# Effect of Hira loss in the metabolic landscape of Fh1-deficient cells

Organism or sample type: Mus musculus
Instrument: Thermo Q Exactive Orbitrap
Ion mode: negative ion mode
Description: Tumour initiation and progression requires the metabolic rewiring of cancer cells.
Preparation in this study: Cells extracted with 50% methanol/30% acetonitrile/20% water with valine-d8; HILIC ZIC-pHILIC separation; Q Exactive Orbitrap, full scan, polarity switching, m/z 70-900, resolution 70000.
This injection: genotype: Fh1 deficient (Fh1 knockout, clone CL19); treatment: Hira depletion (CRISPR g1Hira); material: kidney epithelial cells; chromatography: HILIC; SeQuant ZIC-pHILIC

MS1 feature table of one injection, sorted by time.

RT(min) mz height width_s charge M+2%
1.31 736.495 4.1e5 12 1 -
1.31 435.959 4.1e5 7 - -
1.31 724.528 2.1e5 16 1 -
1.31 475.202 1.8e5 9 - -
1.31 894.589 1.7e5 17 - -
1.31 353.201 1.7e5 9 - -
1.31 534.491 1.6e5 10 - -
1.31 864.541 1.6e5 13 - -
1.31 686.479 1.5e5 9 - -
1.31 892.573 1.5e5 14 - -
1.31 799.563 1.5e5 15 - -
1.31 838.526 1.5e5 10 - -
1.31 509.290 1.4e5 9 - -
1.31 742.540 1.2e5 19 - -
1.31 653.408 1.2e5 6 - -
1.31 309.281 1.2e5 10 - -
1.31 850.562 1.1e5 14 - -
1.31 178.844 1.0e5 20 - -
1.31 712.494 9.9e4 12 - -
1.33 327.234 4.9e5 8 - -
1.33 297.154 4.2e5 8 - -
1.33 213.056 3.8e5 8 - -
1.33 329.249 2.8e5 9 - -
1.33 804.541 2.6e5 15 1 -
1.33 79.956 1.8e5 10 - -
1.33 326.234 1.4e5 7 - -
1.33 74.737 1.4e5 5 - -
1.33 715.513 1.3e5 15 - -
1.33 355.286 8.6e4 6 - -
1.33 307.265 8.4e4 6 - -
1.35 303.234 3.7e5 9 - -
1.35 279.234 3.3e5 10 - -
1.35 297.244 3.0e5 10 - -
1.35 305.249 2.6e5 10 - -
1.35 271.229 2.6e5 9 - -
1.35 269.249 2.5e5 12 - -
1.35 750.544 2.2e5 17 1 -
1.35 267.234 1.3e5 9 - -
1.35 277.218 1.3e5 7 - -
1.35 313.239 1.3e5 13 - -
